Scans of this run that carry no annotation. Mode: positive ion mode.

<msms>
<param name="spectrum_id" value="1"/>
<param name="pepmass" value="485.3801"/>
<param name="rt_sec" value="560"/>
<mass>82.970 86.095 95.083 97.097 123.046 145.049 159.089 196.130 200.198 218.225 228.119 240.179 251.196 255.225 283.244 326.312 371.338 375.166 377.206 385.240 388.317 426.376 428.275 430.272 437.340 439.954 483.323 485.381</mass>
<intensity>99 79 102 73 97 91 101 70 64 110 86 86 66 75 82 97 73 99 71 82 82 84 86 70 82 91 80 999</intensity>
</msms>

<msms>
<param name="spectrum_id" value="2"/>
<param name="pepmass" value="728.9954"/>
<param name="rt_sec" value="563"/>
<mass>99.081 117.091 123.119 133.086 175.135 184.074 186.126 210.120 215.141 225.046 233.180 273.180 291.215 302.202 337.272 390.250 435.284 549.410 563.057 587.460 589.553 591.531 685.434 686.440 686.528 687.444 688.448 726.522</mass>
<intensity>76 84 65 67 113 675 87 65 74 66 148 141 98 75 66 107 76 74 66 108 193 70 999 761 77 169 74 82</intensity>
</msms>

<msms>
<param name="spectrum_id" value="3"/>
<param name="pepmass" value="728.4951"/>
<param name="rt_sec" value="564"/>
<mass>87.040 118.096 138.044 167.077 175.130 184.074 215.145 233.175 235.800 244.169 291.221 306.273 331.221 371.161 467.403 479.467 589.537 591.524 594.071 647.024 685.279 685.436 685.528 686.436 686.511 687.436 688.457 728.497</mass>
<intensity>83 88 80 76 79 768 84 124 75 79 75 93 76 75 78 80 162 87 104 89 84 999 78 670 82 259 98 127</intensity>
</msms>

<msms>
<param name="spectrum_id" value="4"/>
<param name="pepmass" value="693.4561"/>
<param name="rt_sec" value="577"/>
<mass>87.042 175.129 184.073 211.092 237.221 257.099 275.209 277.264 294.214 302.147 322.192 339.286 346.172 353.215 411.260 413.189 437.217 447.344 483.365 505.343 511.287 553.494 622.083 630.490 650.847 666.873 691.510 693.452</mass>
<intensity>72 74 128 73 72 69 89 82 82 70 76 86 74 69 77 69 116 81 110 201 76 72 88 73 69 70 727 999</intensity>
</msms>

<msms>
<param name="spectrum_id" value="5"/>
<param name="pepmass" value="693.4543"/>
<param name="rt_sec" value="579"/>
<mass>86.095 97.063 135.114 141.085 175.132 184.071 211.093 269.259 311.278 340.294 353.230 404.207 419.241 426.273 438.210 447.306 449.225 483.375 486.321 505.350 624.137 679.478 689.456 689.604 690.490 691.474 691.516 693.452</mass>
<intensity>118 103 82 116 87 158 109 87 82 80 93 93 82 93 108 87 91 158 104 243 90 82 118 142 104 170 269 999</intensity>
</msms>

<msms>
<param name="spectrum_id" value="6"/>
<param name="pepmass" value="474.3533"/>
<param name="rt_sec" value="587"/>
<mass>101.080 105.072 114.863 121.102 135.043 145.104 150.020 156.017 171.016 229.102 240.999 249.068 250.071 251.043 305.129 306.135 345.362 361.192 362.199 362.225 363.233 413.278 414.260 417.250 418.263 471.370 472.329 474.353</mass>
<intensity>124 112 157 131 98 98 110 112 112 112 117 510 150 121 710 195 126 999 407 253 136 100 103 239 102 124 102 415</intensity>
</msms>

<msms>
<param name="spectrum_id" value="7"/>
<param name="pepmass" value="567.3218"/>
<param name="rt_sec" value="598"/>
<mass>97.067 113.131 137.128 155.008 171.115 192.062 201.156 243.232 279.290 281.295 282.198 282.276 283.282 299.302 310.309 311.315 312.322 327.340 345.030 394.391 399.152 425.401 497.283 498.293 529.489 564.615 565.342 567.320</mass>
<intensity>47 36 44 43 42 35 37 39 35 93 45 243 85 64 197 63 47 37 39 53 46 158 39 76 35 50 64 999</intensity>
</msms>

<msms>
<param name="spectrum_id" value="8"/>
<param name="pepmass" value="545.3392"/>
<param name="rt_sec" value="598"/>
<mass>89.115 114.982 133.100 151.142 152.148 163.149 195.073 199.095 251.045 267.300 268.986 283.174 303.088 307.109 308.112 315.127 331.301 347.264 363.169 364.176 377.188 419.230 433.247 444.272 458.100 501.478 543.064 543.500</mass>
<intensity>143 140 162 136 121 130 121 123 718 130 136 130 134 784 281 130 130 149 999 274 171 294 123 140 125 130 127 123</intensity>
</msms>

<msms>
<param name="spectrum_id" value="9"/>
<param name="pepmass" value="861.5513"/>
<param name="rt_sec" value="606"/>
<mass>99.081 155.982 163.108 205.125 307.018 307.976 415.175 416.180 471.235 472.239 478.015 491.265 527.299 528.303 563.232 581.239 582.243 583.361 612.861 619.287 620.294 637.295 638.302 638.341 675.348 676.358 731.423 732.410</mass>
<intensity>152 154 177 154 172 156 999 462 913 322 150 147 820 442 419 444 487 195 150 360 204 193 172 184 489 172 181 233</intensity>
</msms>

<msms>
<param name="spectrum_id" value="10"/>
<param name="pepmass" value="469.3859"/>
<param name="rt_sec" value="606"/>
<mass>123.042 130.065 142.940 144.100 175.145 195.134 212.206 231.207 241.209 245.130 277.300 286.152 295.313 311.222 312.300 316.310 328.358 331.742 386.091 441.181 442.857 452.742 458.044 467.358 467.421 467.486 467.821 469.385</mass>
<intensity>43 60 52 43 63 52 48 43 39 54 43 53 39 59 42 43 47 44 43 65 56 50 40 43 40 40 40 999</intensity>
</msms>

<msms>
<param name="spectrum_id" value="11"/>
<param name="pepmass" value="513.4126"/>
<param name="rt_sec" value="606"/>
<mass>59.034 95.082 121.063 147.112 156.136 211.072 222.184 252.176 256.260 283.261 286.276 294.341 301.822 318.790 318.836 331.358 342.214 345.165 349.122 363.826 371.123 397.382 409.182 411.324 443.271 469.323 470.379 513.413</mass>
<intensity>72 79 77 79 67 67 75 65 143 86 70 59 57 105 64 82 77 57 74 61 59 77 61 64 71 65 62 999</intensity>
</msms>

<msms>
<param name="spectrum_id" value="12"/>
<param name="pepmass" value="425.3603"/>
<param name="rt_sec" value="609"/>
<mass>95.088 97.097 106.075 109.101 119.089 123.121 125.136 128.064 158.105 198.080 208.863 214.130 226.223 247.004 247.245 255.168 268.178 285.262 311.317 313.178 337.217 363.208 371.153 411.369 423.238 423.327 423.377 425.361</mass>
<intensity>88 75 96 175 126 107 109 95 77 114 74 98 86 88 89 65 109 77 93 86 112 72 84 89 68 179 81 999</intensity>
</msms>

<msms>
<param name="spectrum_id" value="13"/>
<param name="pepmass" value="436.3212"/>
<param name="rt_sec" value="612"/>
<mass>107.082 111.041 145.099 151.152 153.128 159.114 180.008 182.081 189.117 200.987 201.986 213.006 215.990 225.139 242.931 268.077 286.263 294.115 296.298 366.005 380.259 414.220 418.825 420.283 421.302 422.290 434.406 436.320</mass>
<intensity>42 33 35 33 34 41 35 38 33 29 49 30 31 40 29 30 34 46 35 45 126 30 42 37 32 38 29 999</intensity>
</msms>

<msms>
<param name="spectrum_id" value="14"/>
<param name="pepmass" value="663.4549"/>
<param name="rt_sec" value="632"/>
<mass>109.097 115.084 140.147 157.121 195.094 196.102 250.044 252.267 262.244 264.270 265.269 281.313 332.216 405.215 467.376 472.787 489.456 495.272 526.966 551.327 553.335 607.391 608.386 608.423 631.619 661.468 661.653 663.452</mass>
<intensity>135 127 127 131 142 162 135 160 144 999 191 129 166 151 129 149 124 182 129 242 180 313 404 184 131 462 169 224</intensity>
</msms>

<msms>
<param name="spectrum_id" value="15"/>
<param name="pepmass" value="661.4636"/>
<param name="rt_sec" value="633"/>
<mass>95.896 123.119 161.133 173.123 261.170 264.275 282.276 295.286 301.155 350.274 371.173 401.319 405.220 406.328 437.360 467.366 489.353 495.261 496.283 552.368 599.456 601.463 607.389 611.764 620.497 644.180 659.470 661.462</mass>
<intensity>176 179 140 104 117 111 121 108 121 130 104 111 183 108 111 130 287 162 149 113 117 119 340 125 123 119 200 999</intensity>
</msms>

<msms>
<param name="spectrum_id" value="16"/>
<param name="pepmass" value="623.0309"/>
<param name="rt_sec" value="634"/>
<mass>115.084 204.973 248.974 264.268 268.298 269.941 287.947 311.950 331.956 351.301 352.287 352.950 393.975 413.973 415.975 416.968 455.189 455.994 457.971 475.994 476.993 477.990 511.259 540.009 541.013 558.016 620.372 623.031</mass>
<intensity>378 122 87 126 98 116 91 108 111 150 106 117 116 97 127 94 171 132 136 141 88 206 109 549 97 264 96 999</intensity>
</msms>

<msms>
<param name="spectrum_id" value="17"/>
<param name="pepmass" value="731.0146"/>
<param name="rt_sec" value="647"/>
<mass>145.084 153.086 153.985 155.006 157.122 164.008 170.195 175.132 177.121 179.976 184.073 197.111 200.083 207.137 215.082 215.152 215.160 261.166 273.205 293.206 382.218 443.836 527.363 559.539 591.526 592.529 635.591 729.493</mass>
<intensity>100 112 139 119 335 105 103 109 110 114 999 101 132 130 107 141 127 156 163 132 127 103 101 103 130 103 107 148</intensity>
</msms>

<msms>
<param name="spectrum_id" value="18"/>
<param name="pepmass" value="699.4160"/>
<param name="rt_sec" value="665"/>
<mass>89.059 182.221 184.073 190.903 211.093 225.046 226.217 246.233 252.265 264.266 283.281 303.223 313.196 331.163 334.201 372.100 541.818 554.388 554.458 561.481 561.539 577.531 595.380 631.494 680.495 696.549 697.587 699.414</mass>
<intensity>184 134 182 103 116 140 130 97 184 103 92 116 112 134 123 90 125 130 112 119 112 99 110 121 112 97 119 999</intensity>
</msms>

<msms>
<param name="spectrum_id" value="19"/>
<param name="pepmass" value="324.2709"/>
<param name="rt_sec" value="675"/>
<mass>87.044 95.080 99.011 100.026 112.018 126.034 135.073 135.119 145.084 168.080 173.047 186.211 224.152 284.295 306.081 324.273</mass>
<intensity>137 96 111 102 269 115 66 90 81 92 90 85 154 139 92 999</intensity>
</msms>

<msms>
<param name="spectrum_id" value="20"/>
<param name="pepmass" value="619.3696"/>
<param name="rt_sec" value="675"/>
<mass>109.099 138.081 195.132 224.233 253.270 264.271 271.836 283.274 291.938 332.945 340.954 351.962 371.154 374.031 393.965 411.345 457.978 458.981 475.992 476.052 477.989 515.345 540.006 558.020 560.518 580.956 617.535 619.366</mass>
<intensity>247 208 243 278 212 224 301 224 316 216 224 301 266 281 301 243 220 235 455 220 470 208 849 671 239 235 208 999</intensity>
</msms>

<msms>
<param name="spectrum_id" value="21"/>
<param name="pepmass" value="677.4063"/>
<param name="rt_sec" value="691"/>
<mass>89.057 113.133 137.067 205.040 208.148 226.962 237.840 264.260 281.170 291.208 313.203 341.186 344.140 371.161 380.929 460.997 461.330 474.380 610.374 616.479 622.475 633.004 635.036 641.464 658.614 673.997 674.658 677.407</mass>
<intensity>233 224 148 131 194 197 118 131 159 140 150 107 140 214 175 156 118 112 104 167 126 123 104 129 107 148 107 999</intensity>
</msms>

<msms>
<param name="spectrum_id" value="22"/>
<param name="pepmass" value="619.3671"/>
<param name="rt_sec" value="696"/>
<mass>111.116 123.994 124.078 125.987 158.961 243.285 244.928 264.266 265.271 289.940 307.307 329.960 353.954 365.298 394.009 415.978 447.907 457.989 474.262 475.996 477.987 540.003 558.007 559.026 563.278 573.356 617.379 619.364</mass>
<intensity>256 256 268 236 252 216 260 850 256 216 232 224 236 303 252 315 240 425 342 527 637 755 566 228 216 311 362 999</intensity>
</msms>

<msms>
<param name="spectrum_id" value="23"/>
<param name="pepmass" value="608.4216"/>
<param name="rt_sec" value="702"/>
<mass>101.070 115.085 141.132 157.124 159.077 191.181 226.953 283.265 287.169 306.284 319.284 323.275 338.270 339.247 341.276 352.343 371.338 421.351 439.151 476.995 499.509 507.860 533.325 541.810 553.350 563.535 606.496 608.421</mass>
<intensity>35 61 27 37 37 39 27 31 28 31 33 30 56 37 47 29 39 32 34 30 27 27 27 31 31 28 28 999</intensity>
</msms>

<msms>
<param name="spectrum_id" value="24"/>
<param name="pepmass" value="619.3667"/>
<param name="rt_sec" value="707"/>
<mass>151.110 208.972 210.117 245.924 264.266 267.943 274.975 331.972 332.959 343.712 351.961 356.950 393.970 395.975 415.973 455.980 465.408 475.992 477.990 538.016 540.005 541.011 558.011 573.362 617.253 617.435 617.515 619.368</mass>
<intensity>158 161 187 150 153 158 184 150 150 158 158 158 267 192 322 192 156 244 597 156 898 197 148 267 164 197 221 999</intensity>
</msms>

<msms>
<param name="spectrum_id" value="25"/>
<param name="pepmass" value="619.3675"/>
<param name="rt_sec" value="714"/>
<mass>134.058 175.883 248.995 264.289 269.984 274.939 282.281 320.998 331.961 333.951 353.964 354.952 386.810 413.976 414.965 433.991 455.979 456.017 476.369 540.004 540.163 549.983 552.354 558.015 573.401 581.263 595.031 619.373</mass>
<intensity>274 209 230 252 274 200 256 221 213 204 221 243 204 326 213 291 278 317 209 999 204 239 235 782 209 217 230 999</intensity>
</msms>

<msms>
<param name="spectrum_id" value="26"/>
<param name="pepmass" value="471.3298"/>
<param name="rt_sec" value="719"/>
<mass>114.057 121.010 138.952 158.155 164.079 172.864 243.297 244.107 279.154 283.264 298.880 306.012 306.878 352.827 354.349 374.185 388.105 410.841 416.431 428.266 447.239 457.415 466.872 468.479 469.319 469.374 469.385 471.330</mass>
<intensity>275 134 146 199 134 166 187 108 161 111 196 140 158 91 172 108 149 82 53 105 73 117 96 169 126 295 269 999</intensity>
</msms>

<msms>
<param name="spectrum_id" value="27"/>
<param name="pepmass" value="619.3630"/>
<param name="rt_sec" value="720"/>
<mass>103.003 137.134 153.126 171.101 180.959 205.102 246.258 264.264 266.053 283.261 303.984 410.402 455.986 457.266 457.989 469.095 475.995 476.981 477.993 496.004 540.008 540.052 558.011 573.365 574.477 615.862 617.402 619.369</mass>
<intensity>175 178 217 168 184 200 181 291 184 175 178 197 278 194 230 207 381 171 314 220 977 204 226 262 181 171 213 999</intensity>
</msms>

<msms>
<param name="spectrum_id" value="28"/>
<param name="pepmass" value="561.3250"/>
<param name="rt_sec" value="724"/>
<mass>90.975 141.913 198.943 208.134 278.281 279.210 290.137 301.177 304.980 307.233 327.336 331.192 332.060 334.296 373.186 431.002 433.316 469.327 515.311 516.309 529.374 533.163 558.472 558.731 559.385 559.523 559.614 561.324</mass>
<intensity>104 102 81 121 83 81 102 115 92 83 117 109 107 87 85 102 104 109 164 104 85 124 104 89 528 155 107 999</intensity>
</msms>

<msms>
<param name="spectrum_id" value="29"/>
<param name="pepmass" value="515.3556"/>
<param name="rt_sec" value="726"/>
<mass>90.979 117.070 120.971 123.044 171.138 184.979 208.852 217.923 222.157 248.171 256.261 312.809 318.815 326.808 332.840 354.811 371.119 392.362 424.273 475.415 493.842 498.269 512.507 512.601 513.414 513.492 513.560 515.355</mass>
<intensity>143 112 102 94 143 100 104 98 116 96 129 88 151 106 82 104 88 82 86 112 110 100 170 92 102 82 92 999</intensity>
</msms>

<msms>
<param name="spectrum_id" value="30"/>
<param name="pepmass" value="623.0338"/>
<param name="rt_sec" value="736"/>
<mass>115.086 154.810 159.073 219.204 246.917 270.004 289.945 309.041 311.292 312.303 333.289 351.302 351.959 352.291 369.312 393.961 415.977 432.014 437.219 455.985 475.996 477.989 540.009 541.003 558.022 620.368 621.363 623.034</mass>
<intensity>999 155 174 140 142 179 142 142 164 148 144 384 161 183 168 227 290 168 185 244 231 325 410 164 447 297 203 628</intensity>
</msms>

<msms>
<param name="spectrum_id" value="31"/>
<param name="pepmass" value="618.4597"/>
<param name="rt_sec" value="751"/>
<mass>80.946 87.022 133.975 137.072 176.012 191.987 269.932 274.936 291.952 309.174 312.947 321.921 323.195 350.967 359.072 391.988 395.463 477.991 507.282 540.008 540.991 558.024 560.226 560.503 561.506 570.430 602.473 615.575</mass>
<intensity>108 135 156 125 106 128 111 116 118 159 130 106 130 132 108 118 111 260 106 385 111 140 123 999 289 116 113 113</intensity>
</msms>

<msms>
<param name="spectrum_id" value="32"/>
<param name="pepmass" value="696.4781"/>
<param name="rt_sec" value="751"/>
<mass>89.057 132.986 158.958 175.035 184.887 184.979 216.917 229.144 242.291 272.879 276.239 399.231 432.171 502.422 533.329 534.335 551.509 560.501 561.502 562.505 579.520 613.329 627.360 692.531 692.720 693.400 694.484 694.631</mass>
<intensity>137 97 75 76 90 82 83 75 92 80 80 109 92 76 94 111 76 999 170 108 92 78 78 76 76 89 82 96</intensity>
</msms>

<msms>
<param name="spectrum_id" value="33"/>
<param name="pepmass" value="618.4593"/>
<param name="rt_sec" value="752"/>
<mass>95.084 133.084 135.117 137.066 190.925 270.010 273.924 331.275 331.945 368.241 416.950 448.732 453.723 456.034 476.001 540.005 558.023 560.502 560.626 561.417 561.518 561.584 562.491 573.362 597.375 615.510 615.563 616.562</mass>
<intensity>231 219 202 215 210 202 194 190 219 210 190 190 223 239 483 660 388 999 206 252 376 248 202 516 314 264 198 202</intensity>
</msms>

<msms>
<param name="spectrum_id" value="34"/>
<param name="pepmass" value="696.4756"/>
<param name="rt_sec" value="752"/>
<mass>145.087 199.089 200.122 210.911 228.164 243.943 282.318 293.134 307.896 311.285 311.313 341.197 353.795 387.111 412.999 472.364 473.311 536.343 560.502 560.635 561.510 562.510 563.510 603.444 641.514 654.620 693.467 694.429</mass>
<intensity>72 59 73 63 69 81 59 61 66 72 66 60 54 59 54 96 71 51 999 60 285 123 51 63 65 51 53 62</intensity>
</msms>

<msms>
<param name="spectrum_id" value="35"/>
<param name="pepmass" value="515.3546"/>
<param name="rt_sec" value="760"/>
<mass>95.084 109.116 126.097 137.058 216.920 219.169 234.992 256.263 257.259 264.267 283.269 284.265 311.124 316.278 318.790 337.801 364.790 381.799 387.334 426.805 457.156 469.311 470.323 512.497 513.371 513.447 513.545 515.357</mass>
<intensity>92 151 94 109 151 86 92 81 84 165 207 146 88 98 123 88 82 105 90 86 88 119 96 125 104 86 94 999</intensity>
</msms>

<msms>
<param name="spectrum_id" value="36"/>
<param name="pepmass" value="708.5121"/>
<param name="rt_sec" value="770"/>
<mass>337.163 391.390 439.205 495.265 496.120 496.265 504.818 508.093 544.784 551.328 551.435 552.154 552.252 552.330 553.342 605.566 607.393 607.539 608.393 609.384 662.866 663.452 663.569 664.451 665.447 704.969 705.260 705.444</mass>
<intensity>134 125 211 700 147 517 111 127 181 895 177 131 131 356 136 113 999 111 786 254 127 915 116 929 256 136 129 150</intensity>
</msms>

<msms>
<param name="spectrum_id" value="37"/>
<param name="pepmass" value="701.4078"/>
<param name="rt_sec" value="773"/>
<mass>175.137 184.074 255.169 309.227 342.778 350.159 394.847 475.298 560.509 562.506 607.373 608.407 616.578 635.492 641.515 641.601 647.040 658.926 685.445 693.526 698.935 699.417 701.413</mass>
<intensity>153 581 107 59 79 117 110 150 92 122 66 79 125 76 97 115 89 64 54 59 166 166 999</intensity>
</msms>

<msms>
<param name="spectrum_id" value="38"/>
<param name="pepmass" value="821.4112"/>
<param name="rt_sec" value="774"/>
<mass>155.116 156.135 156.161 158.097 158.197 161.119 162.099 185.074 203.126 235.159 313.192 563.374 607.395 634.305 639.493 667.568 685.149 685.435 686.439 686.591 687.442 688.452 697.453 726.473 727.461 760.506 782.575 819.650</mass>
<intensity>85 69 56 84 69 71 59 72 61 60 68 77 115 59 71 68 69 999 375 81 124 59 68 52 68 52 64 71</intensity>
</msms>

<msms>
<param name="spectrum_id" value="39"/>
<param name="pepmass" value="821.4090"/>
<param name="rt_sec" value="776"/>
<mass>156.145 157.127 158.099 158.190 163.001 175.143 186.119 200.117 255.159 285.091 287.182 361.226 377.245 502.663 521.342 607.380 664.474 685.435 685.581 686.436 686.523 687.441 688.435 690.018 703.439 726.449 730.337 786.010</mass>
<intensity>102 67 86 182 72 128 140 128 70 84 100 91 67 95 65 70 91 999 100 514 79 175 70 68 77 70 68 102</intensity>
</msms>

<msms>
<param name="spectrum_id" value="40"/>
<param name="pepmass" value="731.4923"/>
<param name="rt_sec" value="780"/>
<mass>146.985 175.132 184.073 261.176 439.204 685.435 686.438 686.547 687.442 687.579 688.444 689.460 704.462 727.469 728.470 731.483</mass>
<intensity>46 41 53 51 43 105 999 72 882 55 353 82 51 67 44 44</intensity>
</msms>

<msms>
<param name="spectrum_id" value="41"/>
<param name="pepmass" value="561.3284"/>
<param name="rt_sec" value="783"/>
<mass>87.041 158.963 203.120 226.118 281.300 325.028 344.233 349.308 357.142 364.224 377.314 380.976 403.313 410.261 425.130 458.274 470.327 471.281 496.128 515.312 516.309 516.397 518.989 544.663 547.334 559.392 559.501 561.329</mass>
<intensity>144 108 111 106 125 122 144 141 108 100 133 122 122 146 106 176 152 152 100 425 111 135 103 146 116 577 116 999</intensity>
</msms>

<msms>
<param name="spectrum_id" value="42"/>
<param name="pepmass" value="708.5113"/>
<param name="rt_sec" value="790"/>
<mass>132.985 184.075 184.889 185.072 186.078 226.950 272.981 313.017 439.204 444.938 453.961 461.851 495.268 496.271 497.275 530.656 550.417 551.328 552.329 553.340 575.717 607.388 608.166 608.393 609.396 663.451 664.454 665.458</mass>
<intensity>53 73 49 50 50 84 50 55 113 50 55 53 574 186 55 55 53 682 358 66 54 999 52 421 194 965 311 99</intensity>
</msms>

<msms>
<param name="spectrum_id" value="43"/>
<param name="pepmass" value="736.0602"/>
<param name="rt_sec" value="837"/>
<mass>115.037 377.028 379.057 432.286 436.433 500.276 509.571 518.146 534.532 539.858 554.261 591.737 593.392 596.277 598.775 603.034 616.281 621.428 622.020 639.627 640.748 640.804 642.808 644.011 644.083 645.016 646.030 698.706</mass>
<intensity>151 160 85 64 71 59 87 52 52 84 70 50 54 58 72 66 80 56 104 66 68 59 75 999 116 127 67 56</intensity>
</msms>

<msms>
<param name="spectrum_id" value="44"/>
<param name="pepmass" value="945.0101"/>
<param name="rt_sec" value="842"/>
<mass>215.071 259.074 315.153 345.933 364.203 367.862 384.845 441.514 501.842 622.009 637.654 738.640 752.028 773.676 780.692 786.657 795.031 842.666 848.244 898.633 922.078 927.876 941.684 944.999</mass>
<intensity>276 392 398 221 141 147 319 306 159 214 159 153 404 270 172 288 386 196 202 178 202 214 196 999</intensity>
</msms>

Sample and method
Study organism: Homo sapiens
Acquired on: maXis
Preparation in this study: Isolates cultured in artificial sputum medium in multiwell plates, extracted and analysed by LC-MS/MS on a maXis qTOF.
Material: culture
Medium: artificial sputum medium
Project: CF Strains ASM Media
MassIVE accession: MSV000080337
